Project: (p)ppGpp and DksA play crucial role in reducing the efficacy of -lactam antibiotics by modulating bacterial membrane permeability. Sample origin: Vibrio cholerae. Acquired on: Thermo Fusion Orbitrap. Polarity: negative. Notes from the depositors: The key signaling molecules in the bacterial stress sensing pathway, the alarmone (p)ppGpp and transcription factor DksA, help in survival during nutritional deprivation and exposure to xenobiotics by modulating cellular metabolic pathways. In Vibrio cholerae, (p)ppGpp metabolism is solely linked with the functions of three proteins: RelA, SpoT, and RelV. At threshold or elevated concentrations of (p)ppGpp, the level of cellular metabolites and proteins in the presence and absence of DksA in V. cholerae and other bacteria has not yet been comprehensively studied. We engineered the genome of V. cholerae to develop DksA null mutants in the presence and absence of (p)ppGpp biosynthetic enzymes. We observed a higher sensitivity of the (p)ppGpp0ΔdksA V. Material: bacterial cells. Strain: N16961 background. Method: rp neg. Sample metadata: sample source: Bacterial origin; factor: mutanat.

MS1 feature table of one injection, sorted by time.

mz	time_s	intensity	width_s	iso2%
302.899	490	7.1e3	90	-
367.907	490	6.8e3	80	-
193.051	490	6.6e3	16	-
225.016	490	5.1e3	16	-
303.028	490	4.3e3	14	-
379.922	490	3.8e3	16	-
148.970	492	2.1e4	312	-
277.995	492	1.2e4	43	-
614.274	492	8.0e3	12	-
224.979	492	5.8e3	14	-
461.881	492	5.8e3	69	-
396.921	492	5.6e3	58	-
178.994	492	5.5e3	58	-
435.906	492	5.3e3	46	-
169.087	492	5.2e3	43	-
350.928	494	1.9e4	144	-
159.979	494	1.4e4	270	-
213.016	494	8.5e3	73	-
447.919	494	6.8e3	92	-
381.868	494	6.2e3	78	-
424.912	494	6.2e3	57	-
432.866	494	6.0e3	9	-
419.016	494	5.4e3	25	-
385.880	495	9.6e3	103	-
302.991	495	8.5e3	46	-
239.011	495	7.9e3	41	-
315.878	495	6.1e3	35	-
118.992	495	5.7e3	103	-
257.006	497	1.1e4	57	-
248.999	497	9.9e3	28	-
237.036	497	8.9e3	32	-
219.005	497	7.9e3	43	-
363.029	497	7.5e3	67	-
276.924	497	7.0e3	121	-
372.994	497	5.2e3	7	-
321.997	499	7.4e3	14	-
283.021	499	6.9e3	66	-
521.855	499	6.8e3	80	-
299.016	499	6.3e3	87	-
255.026	501	2.2e4	57	-
170.987	501	1.5e4	59	-
168.030	501	1.1e4	9	-
291.986	501	1.0e4	23	-
204.925	501	7.4e3	152	-
309.997	503	2.6e4	27	-
333.018	503	2.3e4	60	-
282.978	503	1.1e4	21	-
90.995	503	9.3e3	30	-
325.988	503	8.3e3	21	-
329.023	503	5.5e3	16	-
128.950	503	5.4e3	60	-
293.007	504	3.4e4	23	-
208.984	504	2.4e4	23	-
255.922	504	2.2e4	135	-
236.979	504	1.7e4	20	-
160.976	504	1.6e4	307	-
243.124	504	1.6e4	7	-
287.033	504	1.4e4	64	-
205.009	504	1.4e4	64	-
277.008	504	1.0e4	23	-
261.017	504	1.0e4	21	-
331.023	504	9.5e3	55	-
422.991	504	8.2e3	25	-
146.987	504	6.7e3	28	-
361.013	504	6.5e3	41	-
303.027	504	6.0e3	14	-
179.035	504	5.7e3	12	-
171.103	506	3.5e4	9	-
268.985	506	3.1e4	34	-
204.989	506	2.2e4	44	-
190.994	506	2.1e4	46	-
367.004	506	2.1e4	57	-
346.997	506	8.3e3	32	-
227.967	506	7.9e3	57	-
155.010	506	7.9e3	64	-
224.999	506	7.8e3	30	-
216.989	506	6.0e3	7	-
295.021	506	5.1e3	11	-
327.921	508	2.6e4	161	-
319.039	508	2.1e4	62	-
334.998	508	1.6e4	59	-
354.003	508	1.1e4	25	-
114.990	508	1.1e4	83	-
288.937	508	9.6e3	94	-
332.922	508	8.5e3	71	-
440.889	508	8.5e3	78	-
198.923	508	7.2e3	83	-
394.891	510	2.2e4	146	-
349.013	510	1.3e4	82	-
272.981	510	1.3e4	32	-
185.082	510	1.0e4	140	-
154.992	510	9.9e3	43	-
345.018	510	9.5e3	36	-
453.868	510	8.8e3	60	-
324.013	510	8.1e3	48	-
142.992	510	7.6e3	37	-
395.035	510	6.8e3	23	-
235.020	510	6.8e3	28	-
531.884	511	1.6e4	110	-
186.999	511	1.5e4	73	-
